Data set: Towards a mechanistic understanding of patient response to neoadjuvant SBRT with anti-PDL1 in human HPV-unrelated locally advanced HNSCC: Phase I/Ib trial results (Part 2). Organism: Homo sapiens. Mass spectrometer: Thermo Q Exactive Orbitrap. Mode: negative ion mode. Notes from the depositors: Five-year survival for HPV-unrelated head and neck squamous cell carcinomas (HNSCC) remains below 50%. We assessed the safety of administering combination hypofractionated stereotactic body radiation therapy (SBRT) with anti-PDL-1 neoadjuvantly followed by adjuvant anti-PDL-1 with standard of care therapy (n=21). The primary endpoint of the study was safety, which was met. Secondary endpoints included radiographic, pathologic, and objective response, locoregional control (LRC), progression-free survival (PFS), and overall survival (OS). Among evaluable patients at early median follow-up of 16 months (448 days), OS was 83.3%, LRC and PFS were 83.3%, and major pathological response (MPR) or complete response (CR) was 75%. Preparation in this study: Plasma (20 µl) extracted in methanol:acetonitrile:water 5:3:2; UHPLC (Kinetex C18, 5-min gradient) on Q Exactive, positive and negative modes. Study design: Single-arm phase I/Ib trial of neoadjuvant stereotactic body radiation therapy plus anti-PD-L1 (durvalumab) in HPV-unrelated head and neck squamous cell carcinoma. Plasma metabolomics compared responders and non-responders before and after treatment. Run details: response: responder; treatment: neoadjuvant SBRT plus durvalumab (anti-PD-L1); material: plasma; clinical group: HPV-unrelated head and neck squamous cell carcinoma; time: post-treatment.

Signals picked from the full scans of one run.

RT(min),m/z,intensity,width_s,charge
1.91,828.575,3.5e4,15,-
1.91,449.254,3.2e4,2,-
1.91,345.192,3.2e4,2,-
1.91,283.264,2.7e4,10,-
1.91,227.165,2.7e4,3,-
1.91,831.595,2.7e4,16,-
1.91,389.273,2.0e4,10,-
1.91,580.362,1.8e4,3,-
1.91,387.202,1.7e4,2,-
1.91,114.935,1.7e4,7,-
1.91,176.082,1.6e4,13,-
1.91,135.944,1.5e4,10,-
1.91,180.077,1.5e4,10,-
1.91,135.894,1.3e4,6,-
1.91,131.060,1.2e4,11,-
1.91,215.093,1.1e4,12,-
1.91,151.069,1.0e4,9,-
1.91,125.899,1.0e4,3,-
1.91,137.071,1.0e4,7,-
1.91,775.597,9.5e3,10,-
1.91,139.061,9.3e3,4,-
1.91,855.658,9.3e3,11,-
1.91,192.077,9.0e3,8,-
1.91,818.589,8.6e3,7,-
1.91,141.066,7.9e3,3,-
1.91,168.077,7.8e3,6,-
1.92,240.160,1.3e5,4,1
1.92,134.893,1.0e5,5,-
1.92,485.200,7.2e4,2,-
1.92,201.149,5.6e4,3,-
1.92,761.581,2.0e4,10,1
1.92,343.177,1.5e4,2,-
1.92,857.675,1.4e4,14,1
1.92,163.075,1.3e4,5,-
1.92,443.242,9.5e3,11,-
1.92,365.164,5.1e4,12,1
1.92,136.890,2.9e4,9,-
1.92,315.181,2.5e4,3,-
1.92,816.575,1.8e4,7,1
1.92,269.176,1.5e4,7,-
